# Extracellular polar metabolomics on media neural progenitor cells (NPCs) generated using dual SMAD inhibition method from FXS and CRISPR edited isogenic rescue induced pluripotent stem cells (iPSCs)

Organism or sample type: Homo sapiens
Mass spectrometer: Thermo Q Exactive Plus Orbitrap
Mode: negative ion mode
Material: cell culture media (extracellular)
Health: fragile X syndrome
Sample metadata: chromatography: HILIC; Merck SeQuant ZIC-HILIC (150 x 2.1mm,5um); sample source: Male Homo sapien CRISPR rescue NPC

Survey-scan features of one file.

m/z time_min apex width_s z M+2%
163.050 4.07 5.9e4 9 - -
112.003 4.07 5.7e4 7 - -
210.931 4.09 1.4e5 83 - -
109.028 4.09 1.0e5 42 - -
96.044 4.09 9.9e4 78 - -
196.994 4.09 8.2e4 17 - -
162.959 4.09 6.5e4 16 - -
174.041 4.09 6.2e4 14 - -
148.039 4.09 5.9e4 24 - -
200.002 4.11 8.0e4 12 - -
213.078 4.11 7.4e4 20 - -
165.018 4.11 5.8e4 17 - -
74.989 4.11 5.6e4 14 - -
153.066 4.14 6.3e4 32 - -
154.983 4.14 5.7e4 12 - -
139.974 4.14 5.6e4 13 - -
94.982 4.16 8.0e4 13 - -
206.046 4.16 7.1e4 46 - -
118.903 4.16 5.8e4 27 - -
411.090 4.21 8.2e4 89 - -
168.049 4.21 8.2e4 112 - -
137.986 4.21 6.1e4 16 - -
126.027 4.21 5.8e4 6 - -
499.150 4.21 5.8e4 158 - -
189.033 4.23 1.2e5 19 - -
472.044 4.23 7.1e4 23 - -
149.994 4.23 6.9e4 19 - -
116.906 4.23 5.5e4 13 - -
222.097 4.24 9.3e4 16 - -
394.066 4.24 8.7e4 22 - -
277.018 4.24 5.6e4 13 - -
239.140 4.26 2.5e5 166 - -
154.086 4.26 9.3e4 53 - -
139.039 4.26 6.2e4 20 - -
171.077 4.26 5.7e4 17 - -
132.011 4.28 4.1e5 17 - -
115.014 4.28 9.8e4 10 - -
84.027 4.28 7.2e4 10 - -
95.060 4.28 6.7e4 7 - -
305.978 4.29 1.6e5 13 - -
108.977 4.31 1.1e5 16 - -
170.081 4.31 7.2e4 20 - -
185.012 4.31 6.2e4 7 - -
139.014 4.31 6.1e4 10 - -
126.030 4.31 5.4e4 12 - -
89.013 4.33 2.1e5 30 - -
326.038 4.33 1.8e5 17 - -
112.970 4.33 9.3e4 10 - -
117.045 4.33 8.9e4 27 - -
119.043 4.33 8.7e4 12 - -
189.041 4.33 7.7e4 16 - -
137.071 4.33 7.4e4 17 - -
192.077 4.33 6.0e4 6 - -
149.071 4.33 6.0e4 7 - -
224.005 4.35 1.4e5 18 - -
219.088 4.35 8.0e4 20 - -
221.060 4.35 7.0e4 19 1 -
149.054 4.35 7.0e4 6 - -
219.044 4.38 9.0e4 22 - -
144.019 4.38 7.6e4 10 - -
103.002 4.38 7.4e4 45 - -
186.041 4.38 7.1e4 13 - -
392.069 4.40 6.4e5 20 1 -
249.055 4.40 6.4e5 20 1 -
470.046 4.40 2.8e5 22 - -
149.993 4.40 7.0e4 14 - -
318.029 4.40 5.8e4 16 - -
88.039 4.43 5.5e5 20 - -
437.214 4.43 2.5e5 13 1 -
108.977 4.43 1.2e5 6 - -
240.085 4.43 1.1e5 16 - -
322.077 4.43 9.8e4 13 - -
94.976 4.43 9.3e4 9 - -
215.056 4.43 6.0e4 9 - -
146.081 4.45 2.2e5 22 - -
452.036 4.45 7.9e4 22 - -
254.080 4.45 5.8e4 9 - -
106.980 4.47 6.5e5 126 - -
218.092 4.47 1.1e5 22 - -
124.006 4.47 8.6e4 10 - -
178.072 4.47 7.0e4 14 - -
162.959 4.47 6.8e4 27 - -
243.081 4.50 2.4e5 20 - -
254.016 4.50 1.9e5 17 - -
79.956 4.50 1.5e5 52 - -
187.108 4.50 7.9e4 37 - -
165.041 4.50 7.4e4 17 - -
119.043 4.50 7.2e4 6 - -
231.088 4.50 6.2e4 7 - -
471.047 4.50 6.0e4 22 - -
197.083 4.50 5.7e4 6 - -
133.051 4.52 7.2e5 20 - -
155.035 4.52 1.3e5 10 - -
176.082 4.52 1.1e5 13 - -
98.035 4.52 1.0e5 10 - -
190.061 4.52 9.5e4 9 - -
137.046 4.52 8.9e4 13 - -
97.003 4.52 8.3e4 14 - -
236.093 4.52 7.7e4 27 - -
108.032 4.52 7.5e4 13 - -
